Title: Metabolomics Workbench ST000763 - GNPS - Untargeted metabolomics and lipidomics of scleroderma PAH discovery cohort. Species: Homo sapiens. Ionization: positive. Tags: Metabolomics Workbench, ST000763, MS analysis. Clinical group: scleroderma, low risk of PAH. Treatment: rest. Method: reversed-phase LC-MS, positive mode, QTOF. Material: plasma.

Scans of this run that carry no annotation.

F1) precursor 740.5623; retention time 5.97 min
moz 740.554 I 100; moz 599.502 I 32; moz 184.073 I 14; moz 723.536 I 12; moz 681.503 I 3; moz 705.531 I 3; moz 557.507 I 1

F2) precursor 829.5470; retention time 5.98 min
moz 829.550 I 100; moz 770.479 I 18; moz 646.486 I 13; moz 184.073 I 3; moz 645.483 I 3; moz 769.469 I 2; moz 624.503 I 2

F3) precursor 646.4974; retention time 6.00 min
moz 337.274 I 100; moz 646.503 I 62; moz 611.471 I 56; moz 629.478 I 27

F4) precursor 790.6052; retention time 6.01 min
moz 732.554 I 100; moz 369.353 I 46; moz 184.074 I 20; moz 404.388 I 16; moz 649.519 I 8

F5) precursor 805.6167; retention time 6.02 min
moz 805.620 I 100; moz 184.073 I 23; moz 782.559 I 2; moz 746.475 I 2; moz 622.496 I 1; moz 413.263 I 1; moz 414.275 I 1; moz 732.555 I 1

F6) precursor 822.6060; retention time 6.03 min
moz 764.559 I 100; moz 184.074 I 37; moz 806.565 I 14; moz 627.523 I 5; moz 627.539 I 4

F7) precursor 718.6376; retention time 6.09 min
moz 184.073 I 100; moz 185.075 I 47; moz 700.582 I 14; moz 125.000 I 7; moz 716.296 I 6

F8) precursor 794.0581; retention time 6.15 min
moz 184.074 I 100; moz 782.570 I 87; moz 783.572 I 85; moz 745.470 I 19; moz 794.053 I 17; moz 621.483 I 16; moz 746.468 I 12; moz 185.075 I 10; moz 622.485 I 10; moz 604.535 I 8

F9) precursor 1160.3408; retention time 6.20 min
moz 780.548 I 100; moz 1160.334 I 85; moz 758.566 I 55; moz 804.544 I 38; moz 781.549 I 31; moz 782.565 I 29; moz 721.472 I 9; moz 759.565 I 7; moz 184.072 I 6; moz 597.478 I 4

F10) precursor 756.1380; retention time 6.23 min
moz 184.073 I 100; moz 185.077 I 9; moz 731.606 I 8; moz 753.569 I 5

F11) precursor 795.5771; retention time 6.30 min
moz 784.584 I 100; moz 795.580 I 77; moz 184.073 I 25; moz 747.487 I 17; moz 623.498 I 10; moz 785.591 I 8; moz 783.567 I 5

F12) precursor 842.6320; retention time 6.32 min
moz 784.581 I 100; moz 842.629 I 38; moz 184.073 I 12

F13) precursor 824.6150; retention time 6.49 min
moz 824.606 I 100; moz 766.572 I 32; moz 184.074 I 13; moz 737.576 I 2; moz 185.076 I 2

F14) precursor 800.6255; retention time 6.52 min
moz 742.574 I 100; moz 184.074 I 66; moz 768.588 I 20; moz 790.571 I 16; moz 185.077 I 11; moz 782.559 I 4; moz 741.470 I 4

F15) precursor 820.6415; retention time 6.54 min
moz 762.590 I 100; moz 184.074 I 68; moz 185.077 I 14; moz 761.587 I 13; moz 186.078 I 5

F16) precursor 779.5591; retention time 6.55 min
moz 779.556 I 100; moz 760.583 I 10; moz 504.342 I 10; moz 478.326 I 6; moz 720.536 I 5; moz 638.521 I 5; moz 596.533 I 4; moz 580.534 I 4; moz 651.436 I 3; moz 577.516 I 2;
moz 719.578 I 2; moz 184.074 I 2; moz 651.940 I 2; moz 638.436 I 1; moz 651.464 I 1; moz 505.353 I 1; moz 768.579 I 1; moz 768.607 I 1

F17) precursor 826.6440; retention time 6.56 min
moz 826.644 I 100; moz 768.587 I 75; moz 184.073 I 18; moz 766.595 I 3

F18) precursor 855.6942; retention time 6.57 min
moz 855.691 I 100; moz 768.586 I 42; moz 184.073 I 19; moz 810.585 I 4; moz 797.624 I 3; moz 797.590 I 3; moz 837.672 I 2

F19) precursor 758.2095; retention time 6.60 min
moz 184.073 I 100; moz 185.076 I 11

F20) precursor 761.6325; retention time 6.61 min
moz 184.072 I 100; moz 185.074 I 40; moz 759.157 I 19; moz 125.000 I 11; moz 184.961 I 6; moz 184.856 I 5; moz 86.098 I 5; moz 497.341 I 5

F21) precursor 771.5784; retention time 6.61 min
moz 184.074 I 100; moz 760.583 I 66; moz 185.076 I 15; moz 723.491 I 9; moz 599.499 I 6; moz 761.588 I 4

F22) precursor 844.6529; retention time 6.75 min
moz 786.598 I 100; moz 184.073 I 14

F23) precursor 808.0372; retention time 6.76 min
moz 787.604 I 100; moz 786.598 I 71; moz 788.607 I 49; moz 184.073 I 36; moz 185.076 I 4

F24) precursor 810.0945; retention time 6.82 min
moz 184.073 I 100; moz 808.576 I 7; moz 786.598 I 7; moz 750.510 I 6; moz 787.603 I 5; moz 626.518 I 5; moz 810.088 I 4

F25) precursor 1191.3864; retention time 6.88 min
moz 808.583 I 100; moz 786.611 I 70; moz 787.604 I 66; moz 786.576 I 48; moz 797.583 I 37; moz 810.575 I 32; moz 810.608 I 28; moz 809.592 I 27; moz 775.607 I 27; moz 774.569 I 27;
moz 775.580 I 23; moz 184.068 I 22; moz 818.599 I 20; moz 834.567 I 17; moz 796.573 I 16; moz 835.605 I 13; moz 817.579 I 13; moz 774.626 I 13

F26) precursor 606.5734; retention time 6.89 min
moz 285.242 I 100; moz 589.482 I 75; moz 571.476 I 66; moz 313.275 I 49; moz 337.272 I 24; moz 361.273 I 16; moz 333.242 I 16; moz 287.236 I 14; moz 239.147 I 13; moz 311.255 I 10;
moz 269.225 I 7; moz 309.244 I 7; moz 259.206 I 6; moz 189.160 I 5; moz 261.221 I 4; moz 335.246 I 4; moz 133.085 I 4; moz 571.535 I 4

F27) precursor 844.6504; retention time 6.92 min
moz 786.598 I 100; moz 184.073 I 16

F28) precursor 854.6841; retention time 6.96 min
moz 796.619 I 100; moz 184.073 I 18

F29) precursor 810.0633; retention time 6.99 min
moz 184.073 I 100

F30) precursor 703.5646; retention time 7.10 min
moz 340.293 I 100; moz 339.289 I 83; moz 562.526 I 57; moz 364.262 I 46; moz 365.266 I 40; moz 184.073 I 24; moz 313.279 I 18; moz 314.276 I 13; moz 390.274 I 9; moz 463.303 I 8;
moz 392.292 I 8; moz 279.267 I 7; moz 311.257 I 7; moz 391.277 I 7; moz 312.263 I 7; moz 393.296 I 6; moz 267.289 I 5; moz 685.548 I 5

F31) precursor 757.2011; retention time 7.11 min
moz 616.559 I 100; moz 184.073 I 83; moz 615.574 I 68; moz 614.579 I 36; moz 698.543 I 19; moz 574.511 I 9

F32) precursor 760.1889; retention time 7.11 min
moz 184.074 I 100; moz 185.077 I 13

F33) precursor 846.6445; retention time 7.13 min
moz 788.615 I 100; moz 846.647 I 50; moz 184.073 I 13

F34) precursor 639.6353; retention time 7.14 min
moz 639.640 I 100; moz 88.113 I 41; moz 622.307 I 17; moz 534.525 I 16; moz 552.532 I 7; moz 264.268 I 6; moz 510.182 I 5

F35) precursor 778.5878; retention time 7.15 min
moz 637.554 I 100; moz 389.304 I 24; moz 390.277 I 12; moz 386.277 I 4

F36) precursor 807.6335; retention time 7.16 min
moz 807.630 I 100; moz 748.557 I 19; moz 624.564 I 11; moz 579.534 I 6; moz 720.551 I 3; moz 788.613 I 3; moz 504.345 I 2; moz 506.360 I 2; moz 184.073 I 1; moz 665.450 I 1

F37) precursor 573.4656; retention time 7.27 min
moz 59.064 I 100; moz 440.377 I 58; moz 356.292 I 52; moz 355.281 I 45; moz 412.351 I 44; moz 383.323 I 39; moz 384.316 I 31; moz 299.215 I 27; moz 313.259 I 21; moz 556.407 I 19

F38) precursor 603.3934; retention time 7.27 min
moz 88.113 I 100; moz 279.113 I 17; moz 89.116 I 13; moz 585.561 I 7

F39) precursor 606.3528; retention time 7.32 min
moz 336.181 I 100; moz 279.114 I 96; moz 280.118 I 83; moz 335.177 I 51; moz 272.209 I 44; moz 550.255 I 36; moz 223.051 I 35; moz 271.205 I 33; moz 494.193 I 21; moz 224.055 I 20;
moz 215.143 I 17; moz 297.125 I 15; moz 298.127 I 13; moz 216.146 I 13; moz 344.089 I 11; moz 241.062 I 11; moz 343.085 I 10; moz 244.177 I 9

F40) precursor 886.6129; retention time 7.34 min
moz 799.661 I 100; moz 827.554 I 78; moz 703.562 I 56; moz 184.073 I 12

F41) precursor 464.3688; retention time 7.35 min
moz 464.375 I 100; moz 74.098 I 60; moz 447.112 I 17; moz 343.015 I 12; moz 429.354 I 9; moz 149.026 I 8; moz 88.116 I 6; moz 207.027 I 3; moz 447.374 I 3; moz 434.315 I 3;
moz 413.791 I 3; moz 57.074 I 3

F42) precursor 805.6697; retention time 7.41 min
moz 805.663 I 100; moz 184.073 I 12; moz 414.270 I 3; moz 749.528 I 2; moz 414.307 I 2; moz 664.573 I 2; moz 413.268 I 2; moz 746.601 I 2; moz 413.300 I 2; moz 415.272 I 2;
moz 747.609 I 1; moz 185.078 I 1; moz 392.292 I 1; moz 746.473 I 1; moz 803.084 I 1; moz 393.295 I 1; moz 622.613 I 1; moz 385.275 I 1

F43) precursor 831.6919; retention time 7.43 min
moz 831.689 I 100; moz 184.073 I 17; moz 773.641 I 13; moz 771.604 I 1; moz 813.680 I 1; moz 185.076 I 1

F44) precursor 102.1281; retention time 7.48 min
moz 102.130 I 100; moz 60.048 I 56; moz 60.085 I 34; moz 58.069 I 3

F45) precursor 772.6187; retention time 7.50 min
moz 772.614 I 100; moz 631.565 I 23; moz 184.073 I 14

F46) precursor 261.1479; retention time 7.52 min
moz 98.978 I 100; moz 159.035 I 44; moz 141.000 I 42; moz 99.979 I 38; moz 160.039 I 36; moz 158.999 I 23; moz 140.003 I 20; moz 201.069 I 14; moz 244.184 I 10; moz 200.056 I 9;
moz 160.001 I 4

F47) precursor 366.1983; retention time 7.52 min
moz 279.092 I 100; moz 88.113 I 70; moz 366.200 I 56; moz 201.043 I 10; moz 282.177 I 9; moz 223.105 I 8; moz 283.179 I 6; moz 279.183 I 5

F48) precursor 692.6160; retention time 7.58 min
moz 692.626 I 100; moz 100.113 I 34; moz 657.346 I 16; moz 551.339 I 15; moz 495.264 I 14; moz 184.072 I 11; moz 607.416 I 10; moz 675.476 I 6; moz 663.454 I 5

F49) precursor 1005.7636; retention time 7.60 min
moz 813.677 I 100; moz 615.501 I 86; moz 1005.761 I 85; moz 795.685 I 49; moz 813.705 I 46; moz 835.692 I 23; moz 413.260 I 11

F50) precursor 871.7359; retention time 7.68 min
moz 813.684 I 100; moz 871.737 I 19; moz 184.074 I 15

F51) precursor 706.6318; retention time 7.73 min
moz 706.631 I 100; moz 88.113 I 28; moz 591.562 I 2; moz 100.113 I 2; moz 184.074 I 2; moz 88.077 I 1

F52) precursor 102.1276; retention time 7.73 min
moz 102.130 I 100; moz 60.048 I 54; moz 60.085 I 36; moz 58.069 I 4

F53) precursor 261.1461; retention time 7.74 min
moz 98.977 I 100; moz 99.978 I 41; moz 160.030 I 39; moz 139.995 I 36; moz 158.995 I 32; moz 200.060 I 29; moz 174.106 I 27; moz 159.031 I 26; moz 88.111 I 22; moz 141.014 I 18;
moz 141.002 I 12; moz 201.055 I 7; moz 200.020 I 7

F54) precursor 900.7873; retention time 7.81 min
moz 813.684 I 100; moz 842.657 I 53; moz 841.599 I 40; moz 900.786 I 26; moz 184.073 I 25; moz 717.601 I 9; moz 840.592 I 6

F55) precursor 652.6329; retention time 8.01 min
moz 617.547 I 100; moz 355.318 I 52; moz 337.273 I 46; moz 634.611 I 14; moz 407.312 I 14; moz 547.471 I 12; moz 355.283 I 10; moz 635.557 I 10; moz 379.284 I 10; moz 59.063 I 8;
moz 353.301 I 6; moz 339.295 I 6; moz 575.505 I 6; moz 635.582 I 6; moz 643.513 I 6; moz 547.452 I 5; moz 381.298 I 5; moz 262.114 I 4

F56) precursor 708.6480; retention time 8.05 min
moz 708.650 I 100; moz 88.113 I 36; moz 603.586 I 5; moz 667.223 I 3; moz 673.575 I 2

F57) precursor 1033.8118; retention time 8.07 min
moz 643.528 I 100; moz 1033.806 I 51; moz 413.266 I 27; moz 642.579 I 7

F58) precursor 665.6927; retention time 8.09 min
moz 630.549 I 100; moz 648.563 I 26; moz 366.308 I 20; moz 340.293 I 17; moz 339.289 I 16; moz 365.304 I 15; moz 367.321 I 13; moz 337.272 I 13; moz 368.324 I 11; moz 338.275 I 8;
moz 88.113 I 6; moz 665.685 I 6; moz 219.176 I 4; moz 341.306 I 4

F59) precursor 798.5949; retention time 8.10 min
moz 780.668 I 100; moz 618.617 I 45; moz 264.269 I 21; moz 600.604 I 14; moz 391.283 I 10; moz 636.627 I 6

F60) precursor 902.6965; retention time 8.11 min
moz 902.694 I 100; moz 815.697 I 72; moz 184.073 I 16; moz 843.611 I 3

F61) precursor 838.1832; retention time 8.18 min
moz 778.609 I 100; moz 654.616 I 65; moz 779.611 I 44; moz 838.184 I 28; moz 655.622 I 19

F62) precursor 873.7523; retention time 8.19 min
moz 815.699 I 100; moz 184.074 I 15; moz 786.602 I 6

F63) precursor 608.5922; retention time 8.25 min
moz 590.584 I 100; moz 608.597 I 37; moz 236.237 I 28; moz 572.573 I 9; moz 250.254 I 8; moz 254.249 I 4

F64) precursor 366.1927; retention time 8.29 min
moz 279.094 I 100; moz 88.114 I 50; moz 201.045 I 12; moz 223.109 I 5

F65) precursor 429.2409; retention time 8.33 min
moz 429.240 I 100; moz 165.090 I 56; moz 191.106 I 9; moz 88.115 I 9; moz 205.119 I 8; moz 219.141 I 6; moz 233.157 I 6; moz 345.273 I 6; moz 177.127 I 6; moz 149.096 I 5;
moz 163.117 I 5; moz 175.111 I 5; moz 102.127 I 5; moz 411.361 I 4; moz 177.095 I 4; moz 137.094 I 3; moz 135.081 I 3; moz 57.069 I 3

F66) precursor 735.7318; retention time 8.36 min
moz 735.733 I 100; moz 88.113 I 17; moz 630.617 I 8; moz 636.629 I 6; moz 648.625 I 6; moz 618.617 I 4; moz 675.580 I 2; moz 102.131 I 2; moz 264.270 I 2; moz 718.729 I 2;
moz 718.704 I 2; moz 700.609 I 1; moz 617.604 I 1; moz 184.073 I 1; moz 700.688 I 1

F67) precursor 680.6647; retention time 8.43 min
moz 680.666 I 100; moz 59.063 I 12; moz 663.455 I 10; moz 575.504 I 4; moz 604.599 I 4; moz 409.332 I 3; moz 383.315 I 3; moz 381.299 I 2; moz 607.388 I 2; moz 407.318 I 2;
moz 551.321 I 1; moz 264.275 I 1; moz 495.262 I 1; moz 551.342 I 1; moz 435.347 I 1; moz 581.616 I 1; moz 663.611 I 1; moz 547.480 I 1

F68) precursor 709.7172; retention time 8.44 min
moz 709.717 I 100; moz 88.114 I 30; moz 604.602 I 18; moz 622.617 I 7; moz 264.269 I 3; moz 586.595 I 1

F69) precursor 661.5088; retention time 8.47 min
moz 661.518 I 100; moz 431.379 I 1; moz 446.377 I 1; moz 369.343 I 1; moz 88.119 I 1

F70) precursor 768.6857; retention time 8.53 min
moz 768.684 I 100; moz 88.113 I 14; moz 282.278 I 4; moz 627.529 I 3; moz 389.301 I 2; moz 579.526 I 2; moz 184.072 I 2; moz 751.624 I 2; moz 686.599 I 1; moz 308.290 I 1;
moz 751.597 I 1; moz 471.379 I 1; moz 337.285 I 1; moz 751.643 I 1; moz 766.239 I 1; moz 766.298 I 1

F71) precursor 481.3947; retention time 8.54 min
moz 481.400 I 100; moz 88.114 I 60; moz 89.117 I 28; moz 413.260 I 9; moz 394.233 I 8; moz 464.365 I 7; moz 132.136 I 4; moz 340.296 I 3; moz 90.122 I 3

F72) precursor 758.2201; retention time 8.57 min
moz 758.217 I 100; moz 281.050 I 14; moz 184.073 I 11; moz 503.107 I 8; moz 429.087 I 7; moz 341.017 I 5; moz 355.072 I 4; moz 415.038 I 4; moz 221.084 I 3; moz 673.625 I 2;
moz 147.063 I 1; moz 673.562 I 1; moz 519.138 I 1; moz 295.108 I 1; moz 741.605 I 1

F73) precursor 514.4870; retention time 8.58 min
moz 88.114 I 100; moz 413.260 I 29; moz 413.277 I 11; moz 123.094 I 8; moz 431.237 I 7; moz 413.287 I 7; moz 100.112 I 5

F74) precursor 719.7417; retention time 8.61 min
moz 719.737 I 100; moz 88.113 I 25; moz 632.626 I 10; moz 632.655 I 10; moz 618.611 I 9; moz 282.282 I 8; moz 651.639 I 7; moz 702.606 I 7; moz 340.288 I 6; moz 702.542 I 6;
moz 283.293 I 4; moz 339.287 I 4; moz 283.278 I 4; moz 184.072 I 4; moz 659.609 I 4; moz 614.628 I 3; moz 369.339 I 3; moz 604.536 I 3
